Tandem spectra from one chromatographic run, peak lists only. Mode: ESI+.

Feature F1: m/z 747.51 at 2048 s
545.519 5
546.487 14
547.524 100
548.600 22

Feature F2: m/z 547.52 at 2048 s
151.058 3
161.192 14
162.108 3
163.181 8
164.153 3
171.042 7
175.166 12
177.189 4
185.155 5
187.013 4
191.045 4
201.010 3
211.179 32
212.111 6
215.072 4
221.073 11
227.150 3
231.200 4
234.944 3
243.262 15
245.191 19
249.228 10
263.126 70
269.270 4
273.230 6
283.250 12
285.321 100
286.358 76
287.333 12
301.310 7
313.318 8
314.310 3
319.235 63
320.315 4
473.480 19
474.386 4

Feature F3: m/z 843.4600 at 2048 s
385.231 13
386.371 3
641.500 3
643.374 100
644.516 24

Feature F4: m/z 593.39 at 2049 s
170.971 5
173.211 8
175.025 3
184.974 4
187.144 2
199.100 4
200.998 3
213.172 8
237.218 2
241.118 14
243.216 25
245.237 4
262.214 2
269.245 2
317.334 4
331.070 5
333.268 60
335.333 100
336.308 8
337.305 27
391.484 4
405.387 2
417.047 4
471.391 6
509.605 3

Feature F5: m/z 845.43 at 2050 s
385.304 14
386.331 5
387.379 2
643.432 100
644.488 55
645.531 32
646.600 2

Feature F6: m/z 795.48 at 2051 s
243.129 2
335.360 10
337.332 7
593.608 3
594.688 14
595.469 100
596.550 11

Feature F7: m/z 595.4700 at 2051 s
173.183 3
174.938 4
187.159 5
197.200 4
199.142 3
205.122 2
235.206 3
241.127 6
245.274 5
261.304 3
263.221 3
317.323 5
333.293 5
335.309 100
336.704 19
337.374 82

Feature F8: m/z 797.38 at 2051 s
243.147 3
335.242 12
337.289 13
338.267 5
595.436 77
596.459 100
597.511 61

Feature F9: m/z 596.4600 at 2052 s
163.182 4
167.072 2
171.106 6
173.143 4
175.085 3
178.120 3
183.193 2
185.180 4
186.904 3
188.105 2
189.176 5
203.143 3
211.116 3
223.014 3
227.191 2
241.119 7
243.170 24
245.286 6
261.012 3
262.330 5
263.232 4
279.143 5
285.229 7
286.284 2
287.298 3
299.289 2
317.219 6
318.252 3
325.672 4
335.267 100
336.311 39
337.306 92
338.251 51
339.382 5
503.564 3
577.465 2

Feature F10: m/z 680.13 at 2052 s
221.176 3
405.275 3
467.124 3
470.114 3
484.251 3
492.323 6
505.393 5
515.478 5
516.581 12
534.471 5
535.296 3
551.176 3
567.254 17
595.309 3
605.797 4
615.922 4
616.717 5
618.806 11
620.026 3
621.300 100
622.370 33
623.304 32
624.341 8
632.937 4
640.865 3
643.171 3
644.163 3
647.363 3
649.568 8
656.824 4
661.300 92
662.360 39
663.547 19
664.274 4
668.869 5
670.292 7

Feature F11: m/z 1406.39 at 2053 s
741.655 11
817.534 8
819.640 12
932.509 8
957.497 8
996.461 7
1025.054 9
1076.330 8
1121.005 10
1178.712 7
1193.440 7
1224.630 8
1244.596 12
1290.652 10
1304.352 10
1305.996 7
1319.960 34
1322.513 48
1330.619 10
1331.766 9
1337.025 26
1344.551 20
1347.639 8
1354.217 14
1359.733 10
1361.795 10
1367.947 13
1370.537 9
1374.329 85
1377.122 37
1379.089 64
1380.811 100
1381.764 66
1386.194 7
1387.518 10
1388.546 13

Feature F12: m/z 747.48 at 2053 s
285.253 3
545.495 8
546.493 20
547.471 100
548.496 21

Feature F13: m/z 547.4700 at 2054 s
149.121 4
159.175 5
161.145 9
163.148 14
173.038 4
175.112 16
177.128 9
185.072 5
187.048 3
189.175 5
190.120 2
193.156 4
201.078 4
203.135 4
211.177 19
212.991 6
229.250 3
237.036 4
243.146 13
244.155 16
245.283 26
249.253 5
261.044 3
263.205 46
283.283 3
285.279 100
286.236 92
287.352 8
301.289 5
313.309 3
317.291 3
319.297 47
335.347 3
337.242 4
445.739 3
491.769 9

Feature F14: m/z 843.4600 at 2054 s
385.286 16
386.308 4
453.337 2
505.352 2
641.460 6
642.609 18
643.519 100
644.627 25
780.445 2
781.438 2

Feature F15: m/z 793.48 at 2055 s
333.221 7
335.299 13
337.367 7
593.417 100
594.454 15
731.511 5

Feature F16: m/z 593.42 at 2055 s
161.114 9
165.202 2
169.088 4
173.123 7
175.110 9
183.078 3
185.061 6
187.204 6
197.068 4
201.225 8
211.186 3
215.077 3
225.237 2
234.987 5
241.277 18
243.221 24
259.234 3
261.222 7
297.287 3
299.335 3
317.301 6
327.343 3
333.258 100
334.155 4
335.212 96
336.321 8
393.807 2
417.406 3
471.330 6
497.807 3

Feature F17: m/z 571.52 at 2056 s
172.953 3
237.283 2
285.191 3
286.299 2
309.387 7
311.244 100
313.231 70
335.356 2
337.221 3

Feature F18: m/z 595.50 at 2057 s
163.172 4
171.178 6
173.102 5
175.184 2
183.043 3
185.108 3
187.172 3
189.157 2
201.233 3
210.808 4
241.157 6
245.029 2
261.165 7
263.282 2
299.142 3
315.357 3
319.392 5
333.263 10
334.247 7
335.346 100
336.301 16
337.334 97

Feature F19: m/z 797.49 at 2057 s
335.272 5
336.300 5
337.364 9
338.334 5
595.714 34
596.526 100
597.577 51
598.521 4

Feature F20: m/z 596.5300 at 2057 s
162.946 2
169.135 2
171.068 2
173.140 3
175.138 6
181.184 3
185.021 3
187.089 3
188.999 5
203.127 2
213.185 2
215.137 2
223.247 2
235.223 4
239.193 5
241.270 8
242.271 2
243.275 13
244.122 7
245.159 5
283.305 3
285.166 2
301.269 3
315.180 3
319.368 7
334.414 8
335.277 63
336.249 53
337.287 100
338.403 54
339.384 5
350.402 2
421.455 3
423.161 2
504.451 5
523.478 4

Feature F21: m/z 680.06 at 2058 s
249.275 4
350.187 4
413.216 4
421.207 5
467.294 4
471.484 3
484.855 5
516.153 6
525.414 5
551.349 6
563.362 5
567.183 9
591.551 3
594.099 3
603.491 3
618.244 4
619.242 9
620.266 9
621.270 100
622.269 22
623.382 25
624.453 9
625.791 3
633.321 3
642.782 8
643.875 7
644.919 7
646.487 3
647.198 6
648.257 3
651.482 4
660.528 12
661.359 75
662.439 40
663.374 10
668.034 7

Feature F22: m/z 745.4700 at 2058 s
201.025 3
243.165 2
285.218 19
286.233 2
545.417 100
546.516 17
683.546 2

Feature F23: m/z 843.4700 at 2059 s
385.316 20
386.251 7
641.477 10
642.430 16
643.474 100
644.475 24

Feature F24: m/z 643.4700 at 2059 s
182.907 6
185.169 5
187.198 3
190.985 3
193.157 4
195.195 5
197.187 2
199.065 3
211.130 3
212.067 3
213.149 4
215.206 2
216.934 2
222.995 5
227.176 4
237.098 5
239.112 6
240.247 4
241.190 11
242.988 7
253.283 3
255.247 3
267.081 3
275.175 2
311.365 2
333.371 8
385.281 100
386.325 26
387.356 3
414.332 2
521.366 2

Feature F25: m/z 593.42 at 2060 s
161.203 4
171.024 5
173.077 3
175.131 6
185.078 5
186.990 4
199.114 6
210.946 4
215.081 3
239.119 3
241.208 11
243.252 18
261.236 9
263.002 2
315.330 5
317.385 5
331.289 6
333.218 71
335.313 100
336.399 4
337.404 29
501.428 3

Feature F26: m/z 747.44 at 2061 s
285.241 3
286.314 2
545.427 9
546.442 28
547.470 100
548.556 21

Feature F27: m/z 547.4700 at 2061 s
149.121 4
157.111 8
161.198 8
163.205 12
164.084 5
175.173 9
177.227 6
186.127 2
187.068 3
189.165 3
202.139 3
211.141 22
215.211 3
221.210 4
243.196 4
244.206 7
245.207 7
263.243 31
272.200 2
277.328 2
283.042 3
285.216 100
286.309 82
287.337 8
312.260 3
319.348 24
455.114 2
473.537 9
491.762 4

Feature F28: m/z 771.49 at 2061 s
311.261 8
313.261 11
569.471 5
570.707 27
571.537 100
572.517 4
708.502 4
709.577 2

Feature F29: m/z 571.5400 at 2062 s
159.129 2
161.121 3
169.074 2
171.114 3
173.130 5
177.048 3
185.157 4
213.113 3
217.221 3
237.062 5
239.253 3
241.150 4
243.215 11
245.142 3
285.229 3
286.189 8
293.129 4
309.283 6
310.763 12
312.290 19
313.271 100
314.332 5
317.239 7
335.347 3
337.285 9
343.316 4
449.348 2
497.410 3

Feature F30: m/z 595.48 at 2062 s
171.219 3
173.162 7
174.987 4
187.203 5
189.095 5
199.129 4
203.091 3
211.065 3
221.183 3
241.121 9
243.263 15
245.137 3
261.136 7
275.316 2
277.191 3
315.366 2
317.321 6
319.106 3
333.259 9
335.147 100
336.125 8
337.246 96
338.309 6
391.460 2
515.524 3
521.550 2

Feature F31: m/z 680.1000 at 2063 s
409.262 4
418.463 4
467.199 8
479.107 4
486.438 6
491.469 4
516.405 8
551.229 4
557.202 4
563.560 4
567.344 12
568.385 6
595.362 5
615.956 4
617.045 5
618.385 6
619.112 9
620.237 5
621.419 70
622.307 20
623.395 45
629.150 9
635.548 5
636.612 7
643.136 7
644.211 7
645.271 5
647.130 10
647.867 4
650.233 5
651.525 5
661.357 100
662.467 58
663.408 15
667.146 5
668.306 7

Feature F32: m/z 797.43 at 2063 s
335.340 6
336.339 6
337.317 11
338.285 3
595.380 31
596.493 100
597.536 48

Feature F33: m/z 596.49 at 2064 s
171.075 2
175.157 4
183.111 2
185.089 3
189.136 2
195.044 2
203.181 4
205.223 3
211.122 3
219.223 3
227.096 3
242.173 7
243.264 10
244.304 4
245.214 3
259.232 4
264.179 3
285.199 2
317.341 6
318.377 4
319.373 10
333.171 2
335.298 63
336.348 51
337.319 100
338.364 49
339.368 10
384.290 3
498.404 3

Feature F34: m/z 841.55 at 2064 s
239.263 2
385.288 44
386.393 9
451.249 2
641.411 100
642.477 31
778.585 4
779.523 10
822.505 2

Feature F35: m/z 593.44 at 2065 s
163.136 3
171.202 7
173.135 3
175.166 3
185.096 2
189.173 3
208.988 5
241.239 14
243.247 21
259.199 3
317.226 7
333.326 55
335.290 100
337.334 22

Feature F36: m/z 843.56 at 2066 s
333.291 3
385.277 16
386.331 10
641.602 5
642.547 22
643.534 100
644.492 27
780.329 3

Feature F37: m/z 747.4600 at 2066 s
200.989 2
285.211 5
286.329 3
545.649 20
546.688 47
547.492 100
548.461 27

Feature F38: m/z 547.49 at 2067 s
148.971 4
161.153 7
163.130 11
171.117 4
173.034 4
175.144 7
185.016 4
189.145 4
198.989 3
203.198 4
211.162 18
227.235 4
235.099 5
237.144 4
243.080 8
244.302 6
245.239 11
249.037 2
261.232 3
263.208 32
284.338 6
285.222 100
286.307 73
287.300 17
299.295 3
301.194 4
311.239 3
455.769 3
473.457 9
474.670 4

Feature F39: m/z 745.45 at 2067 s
201.014 4
243.259 3
285.240 16
545.421 100
546.549 21

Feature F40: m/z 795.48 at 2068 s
243.223 2
335.287 8
336.407 3
337.315 8
593.595 8
594.464 23
595.497 100
596.614 11

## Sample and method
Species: Pelagomonas sp.
MS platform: LTQ XL
Preparation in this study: Total lipid extracts of phytoplankton cultures analysed by LC-MS on an LTQ XL in positive ion mode.
Extract: total lipid extract
Method: LTQ XL, positive mode
Strain: CCMP1756
Medium: iron-free medium
Title: Eukaryotic marine phytoplankton cultures total lipid extracts positive mode
